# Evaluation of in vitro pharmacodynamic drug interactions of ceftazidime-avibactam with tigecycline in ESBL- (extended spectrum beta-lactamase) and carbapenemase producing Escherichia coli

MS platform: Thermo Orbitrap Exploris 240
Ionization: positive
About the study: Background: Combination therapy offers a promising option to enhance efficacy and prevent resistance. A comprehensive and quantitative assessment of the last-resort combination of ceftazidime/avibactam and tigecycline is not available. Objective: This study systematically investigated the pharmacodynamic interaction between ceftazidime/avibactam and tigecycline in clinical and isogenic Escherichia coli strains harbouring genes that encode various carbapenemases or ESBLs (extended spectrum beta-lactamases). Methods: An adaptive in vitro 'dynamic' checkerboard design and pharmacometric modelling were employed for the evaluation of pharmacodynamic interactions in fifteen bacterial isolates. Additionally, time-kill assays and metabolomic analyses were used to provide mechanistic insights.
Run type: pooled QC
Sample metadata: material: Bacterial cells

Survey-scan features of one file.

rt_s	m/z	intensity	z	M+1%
463	500.3547	1.4e6	1	24
463	471.2555	9.9e5	1	28
463	74.0599	8.7e5	-	-
463	190.0530	7.8e5	-	-
463	233.0951	7.8e5	-	-
464	447.2444	1.1e6	1	28
464	373.2078	5.8e5	-	-
465	225.0979	5.3e6	1	9
465	290.1707	2.1e6	1	13
466	173.1282	2.6e6	1	10
467	201.1232	2.0e6	1	11
467	300.2026	1.3e6	1	13
467	555.3856	1.3e6	1	35
467	143.0813	1.3e6	-	-
467	277.0849	1.2e6	1	12
467	215.1268	1.2e6	-	-
467	462.1977	1.1e6	1	31
467	173.0919	1.0e6	-	-
467	740.3922	7.4e5	-	-
468	272.1966	2.5e6	1	15
468	554.2922	1.6e6	-	-
468	199.1075	1.4e6	1	12
468	400.2075	1.4e6	1	21
469	259.1530	8.5e5	-	-
470	182.0809	4.5e6	-	-
470	405.2128	3.5e6	1	23
470	246.1446	1.8e6	-	-
470	129.1020	6.7e5	-	-
470	157.0969	6.4e5	-	-
470	452.1902	6.2e5	1	20
471	570.3236	3.8e6	1	32
471	364.1975	9.8e5	1	19
471	721.3864	7.4e5	1	39
471	424.2074	7.2e5	1	26
471	230.1497	3.8e6	1	12
471	359.2649	3.0e6	1	15
471	341.1815	2.4e6	1	17
471	227.6546	8.1e5	2	27
471	271.1528	6.2e5	-	-
472	222.0758	2.9e6	1	11
472	302.1706	1.3e6	1	16
473	483.2919	5.7e6	1	24
473	412.1823	6.4e5	-	-
474	428.2134	2.5e6	1	20
474	213.1595	8.6e5	-	-
474	719.4172	8.4e5	1	44
474	398.1683	7.2e5	1	21
475	462.1977	1.0e6	-	-
475	305.1339	8.3e5	1	18
475	778.4076	8.0e5	1	43
475	546.3127	8.0e5	1	25
475	352.1533	6.4e5	-	-
476	90.0548	1.4e6	-	-
476	143.1177	6.9e5	-	-
476	440.2134	5.9e5	1	20
478	378.1689	7.5e5	-	-
478	674.3495	6.8e5	1	37
479	277.1178	3.2e6	1	11
479	357.2128	2.7e6	1	22
479	120.0806	2.1e6	-	-
479	879.4550	1.5e6	1	40
479	598.3299	1.2e6	-	-
480	175.1075	4.9e6	1	8
480	535.2502	1.9e6	1	30
481	344.1812	3.5e6	-	-
481	290.1706	2.5e6	1	11
481	129.1020	1.0e6	-	-
481	229.1180	8.6e5	-	-
481	385.2191	6.8e5	-	-
481	228.0322	5.4e5	-	-
482	217.0816	3.1e6	-	-
482	385.1238	1.8e6	1	18
482	341.1338	8.3e5	-	-
482	463.1852	5.6e5	-	-
483	713.0654	8.8e5	-	-
483	285.0466	7.5e5	-	-
483	711.0686	6.7e5	-	-
483	715.0626	6.5e5	-	-
483	74.0599	1.1e6	-	-
483	338.0498	9.7e5	-	-
483	340.0468	7.8e5	-	-
483	177.0433	5.7e5	-	-
484	201.1232	1.4e6	1	11
485	148.0966	5.6e5	-	-
486	305.1339	4.8e6	1	12
486	277.0849	4.0e6	1	11
486	219.1374	8.1e5	-	-
486	292.1288	7.6e5	-	-
486	182.0480	5.5e5	-	-
487	150.0581	3.2e6	-	-
487	263.1386	2.3e6	-	-
487	424.2075	6.7e5	1	24
489	185.0919	1.1e6	1	8
489	359.2648	1.0e6	1	22
489	211.1439	7.1e5	1	17
489	281.1492	5.7e5	1	16
490	150.0581	3.7e6	-	-
490	253.1180	2.8e6	1	14
490	258.1082	1.4e6	1	19
490	199.1075	8.9e5	-	-
490	225.1231	7.7e5	1	11
490	400.2074	7.5e5	1	22
490	447.2444	6.5e5	1	25
490	241.1544	6.5e5	-	-
490	291.1335	6.1e5	1	16
490	102.0548	5.8e5	-	-
491	251.1057	5.5e6	-	-
491	72.0806	5.4e6	-	-
491	174.0871	3.3e6	-	-
491	249.0901	2.9e6	-	-
491	230.1496	2.8e6	1	11
491	130.0496	2.7e6	1	5
491	257.1493	2.4e6	1	13
491	169.0969	1.4e6	-	-
491	401.2866	1.3e6	1	22
491	336.1584	1.2e6	1	16
491	531.2765	1.0e6	1	25
491	267.1084	1.0e6	-	-
491	267.1007	9.5e5	1	11
491	320.1812	9.4e5	-	-
491	148.0602	8.6e5	-	-
491	146.0810	7.5e5	-	-
491	207.0796	7.4e5	-	-
491	322.1392	7.0e5	-	-
491	527.2817	6.5e5	-	-
491	171.0762	6.4e5	-	-
491	197.1283	5.7e5	-	-
492	291.0971	1.0e6	-	-
492	410.2030	1.0e6	-	-
494	174.0135	5.9e6	1	6
494	162.9975	2.3e6	-	-
494	184.9795	1.6e6	-	-
494	263.0975	1.5e6	1	10
494	299.9594	1.3e6	-	-
494	279.1310	7.9e5	-	-
494	242.9381	6.2e5	-	-
494	265.1155	5.7e5	-	-
495	309.9882	2.1e6	-	-
495	682.8045	1.8e6	1	11
495	242.0009	8.5e5	-	-
495	445.9630	6.5e5	-	-
495	692.8333	3.9e6	1	12
495	760.8205	2.7e6	1	15
495	828.8079	1.9e6	1	19
495	176.0655	1.9e6	-	-
495	750.7918	1.4e6	1	16
495	296.0089	1.3e6	1	10
495	64.0156	8.9e5	-	-
495	134.0186	6.6e5	-	-
495	210.0499	6.3e5	-	-
495	298.0246	6.1e5	-	-
495	226.9437	5.7e5	-	-
496	160.0343	3.7e6	1	6
496	294.9385	3.1e6	1	6
496	818.7790	9.4e5	1	21
496	312.0403	6.7e5	-	-
497	556.8589	6.1e6	1	11
497	624.8461	5.3e6	1	12
497	702.8621	4.5e6	1	16
497	770.8494	2.9e6	1	13
497	838.8365	1.5e6	-	-
497	896.7954	6.2e5	1	26
498	162.0499	1.3e6	-	-
499	614.8174	2.4e6	1	11
499	284.9097	9.0e5	-	-
500	478.8430	3.2e6	1	6
500	548.8271	1.9e6	-	-
500	604.7887	1.1e6	-	-
500	674.7727	8.6e5	-	-
500	297.1893	8.4e5	-	-
500	740.7629	6.0e5	-	-
501	410.8557	4.6e6	1	6
501	400.8269	2.7e6	-	-
501	342.8683	2.2e6	-	-
501	327.0899	1.8e6	1	11
501	470.8111	1.6e6	-	-
501	536.8015	1.5e6	-	-
501	538.7984	1.5e6	-	-
501	344.8654	1.3e6	-	-
501	606.7855	1.1e6	-	-
501	596.7568	1.0e6	-	-
501	395.0773	9.9e5	1	14
501	664.7440	9.0e5	-	-
501	594.7598	8.1e5	-	-
501	423.2685	7.8e5	1	27
501	274.8810	6.1e5	-	-
501	662.7470	5.6e5	-	-
501	453.0358	5.5e5	-	-
502	402.8240	2.4e6	-	-
502	208.8907	1.8e6	-	-
502	468.8142	1.8e6	-	-
502	392.7952	1.8e6	-	-
502	390.7981	1.4e6	-	-
502	460.7824	1.3e6	-	-
502	528.7697	1.2e6	-	-
502	458.7854	1.1e6	-	-
502	526.7725	1.0e6	-	-
502	332.8395	9.5e5	-	-
502	445.2504	9.2e5	1	23
502	450.7537	8.9e5	-	-
502	334.8365	8.8e5	-	-
502	394.7922	8.8e5	-	-
502	518.7409	8.6e5	-	-
502	404.8210	8.3e5	-	-
502	586.7281	8.2e5	-	-
502	462.7795	7.0e5	-	-
502	452.7507	7.0e5	-	-
502	654.7152	6.7e5	-	-
502	479.2346	6.5e5	1	29
502	457.2527	6.5e5	1	19
502	520.7379	6.3e5	-	-
502	576.6993	5.8e5	-	-
502	448.7566	5.6e5	-	-
503	305.1079	3.5e6	1	12
503	206.8937	2.9e6	-	-
503	385.0485	1.4e6	1	11
503	432.6932	1.0e6	-	-
503	324.8077	9.7e5	-	-
503	363.0666	9.6e5	1	12
503	256.8205	9.4e5	-	-
503	198.8619	9.1e5	-	-
503	440.7249	7.9e5	-	-
503	254.8234	7.8e5	-	-
503	508.7121	7.4e5	-	-
503	442.7219	7.3e5	-	-
503	382.7664	7.1e5	-	-
503	322.8107	7.0e5	-	-
503	510.7091	6.2e5	-	-
503	490.6516	5.9e5	-	-
503	443.0070	5.6e5	-	-
503	384.7634	5.4e5	-	-
504	314.7790	1.2e6	-	-
504	430.6961	9.6e5	-	-
504	196.8648	9.2e5	-	-
504	316.7759	7.5e5	-	-
504	312.7819	6.3e5	-	-
504	434.6903	5.4e5	-	-
505	70.0650	3.8e6	-	-
506	230.1496	3.3e6	1	11
507	242.1497	8.9e5	1	13
508	164.9203	1.5e6	-	-
508	435.2710	8.4e5	1	19
508	247.1083	8.4e5	-	-
509	263.0976	2.1e6	1	10
509	313.1244	1.2e6	1	12
509	90.0548	1.1e6	-	-
510	72.0806	4.5e6	-	-
510	320.1189	9.9e5	1	11
510	291.0925	8.4e5	1	11
510	297.1894	7.9e5	1	14
510	261.0456	7.8e5	-	-
510	331.0850	7.1e5	1	13
511	379.1949	1.9e6	1	18
511	219.0714	9.0e5	-	-
511	401.1768	7.9e5	1	17
511	142.9384	7.3e5	-	-
512	129.1021	6.3e5	-	-
513	276.1550	3.2e6	1	13
513	298.1370	2.5e6	1	13
513	173.1283	9.4e5	1	12
513	194.1021	7.4e5	-	-
514	403.1755	1.0e6	1	16
514	351.1660	7.7e5	1	19
515	72.0806	5.0e6	-	-
516	150.0581	3.9e6	-	-
516	275.2073	3.6e6	-	-
516	289.0904	1.2e6	1	15
516	287.1032	5.6e5	-	-
517	120.0806	1.6e6	-	-
517	458.3331	9.6e5	1	26
517	325.1478	6.2e5	-	-
517	241.1156	5.9e5	-	-
517	221.0030	5.7e5	-	-
518	117.0738	2.4e6	-	-
518	317.1816	6.4e5	-	-
518	436.1798	6.0e5	1	22
519	317.1104	1.1e6	1	20
519	72.0806	5.8e6	-	-
519	150.0581	4.3e6	-	-
519	132.0653	1.6e6	-	-
519	232.1734	6.3e5	-	-
519	610.3185	5.5e5	1	33
519	703.3370	5.4e5	1	39
520	188.1108	6.3e6	1	3
520	277.1178	7.0e5	1	19
520	217.1544	6.8e5	-	-
521	227.6547	6.3e5	-	-
522	459.2554	1.1e6	1	20
522	445.2288	8.1e5	1	30
523	401.2866	4.1e6	1	18
524	110.0703	5.7e5	-	-
524	296.1353	5.5e5	-	-
525	237.0901	5.1e6	1	9
525	270.1576	2.3e6	1	9
525	226.1548	7.3e5	-	-
525	447.2442	6.1e5	1	23
526	150.0581	4.5e6	-	-
526	269.1528	1.2e6	-	-
526	223.1550	6.4e5	-	-
527	364.1611	2.3e6	1	17
527	132.0764	2.2e6	-	-
527	391.2370	7.7e5	1	14
528	276.1371	1.3e6	1	14
529	332.1812	2.3e6	1	17
529	268.1265	1.1e6	-	-
529	346.1967	8.9e5	1	19
530	260.1602	3.4e6	1	13
530	366.1629	2.6e6	1	15
530	201.1231	1.5e6	1	10
530	354.1631	1.1e6	-	-
530	86.0599	1.1e6	-	-
530	216.1340	9.7e5	-	-
530	424.2074	8.1e5	-	-
530	246.1444	7.9e5	-	-
530	282.1420	7.6e5	-	-
530	393.1799	3.1e6	1	21
530	269.1105	1.6e6	1	13
530	415.1618	1.4e6	1	21
530	133.0316	1.1e6	-	-
530	145.0969	7.7e5	-	-
530	257.1494	5.7e5	-	-
531	197.0894	1.2e6	-	-
531	289.1866	1.1e6	1	17
531	431.2495	9.0e5	1	17
531	233.1494	8.2e5	-	-
532	414.1979	3.6e6	1	16
532	285.1666	1.2e6	-	-
532	192.0864	8.9e5	-	-
532	558.2871	7.3e5	-	-
532	651.3558	5.6e5	1	37
533	370.2080	1.2e6	1	20
533	410.1918	8.7e5	-	-
533	245.1374	7.7e5	-	-
533	541.3448	7.2e5	-	-
534	253.1180	4.7e6	1	15
534	227.1000	2.8e6	1	10
534	159.1126	1.8e6	-	-
534	120.0806	1.7e6	1	11
534	339.1659	1.6e6	1	19
534	182.0809	1.1e6	-	-
534	281.1127	1.0e6	-	-
534	317.1815	1.0e6	-	-
534	272.1601	1.0e6	-	-
535	373.2804	1.4e6	-	-
535	261.1525	8.0e5	-	-
535	299.0999	7.1e5	-	-
535	318.1655	6.6e5	-	-
536	511.2366	1.4e6	-	-
536	354.1631	1.1e6	-	-
536	543.2627	1.1e6	-	-
536	261.1349	9.0e5	-	-
537	70.0649	5.7e6	-	-
537	251.1406	3.9e6	1	9
537	94.0619	6.7e5	-	-
538	488.2859	3.2e6	1	26
538	559.3802	2.6e6	1	29
538	332.3307	1.3e6	1	31
538	176.0915	1.3e6	-	-
538	250.1442	9.8e5	-	-
538	360.2617	8.5e5	-	-
538	304.2994	8.1e5	-	-
539	122.0768	4.2e6	-	-
539	228.4166	1.4e6	-	-
539	393.2492	9.1e5	-	-
539	228.1702	8.3e5	-	-
539	465.2063	7.5e5	-	-
539	130.0860	6.1e5	-	-
539	359.2503	6.1e5	-	-
540	84.0806	6.3e5	-	-
540	148.0773	6.2e5	-	-
540	370.1578	6.1e5	-	-
540	341.1219	5.5e5	-	-
541	86.0962	4.6e6	-	-
541	122.0854	3.9e6	-	-
541	122.0982	3.1e6	-	-
541	122.0757	2.2e6	-	-
541	443.2241	1.9e6	1	22
541	348.1760	1.2e6	-	-
541	519.2287	1.0e6	-	-
541	261.0901	1.0e6	-	-
541	426.2455	6.7e5	-	-
541	349.1795	5.4e5	-	-
542	334.1394	1.4e6	-	-
542	291.0970	1.0e6	-	-
542	717.5216	7.1e5	-	-
543	521.2809	3.8e6	1	28
543	543.2626	1.3e6	-	-
543	228.4183	1.3e6	-	-
543	87.0439	1.3e6	-	-
543	442.2290	6.8e5	-	-
543	305.1080	6.0e5	-	-
544	489.2547	3.7e6	1	26
544	575.3024	1.6e6	-	-
544	336.1913	1.4e6	1	26
544	262.1411	7.5e5	-	-
544	578.3027	5.6e5	-	-
544	337.1477	2.6e6	-	-
544	308.1237	2.1e6	-	-
544	386.1919	1.4e6	1	25
544	539.2814	7.3e5	-	-
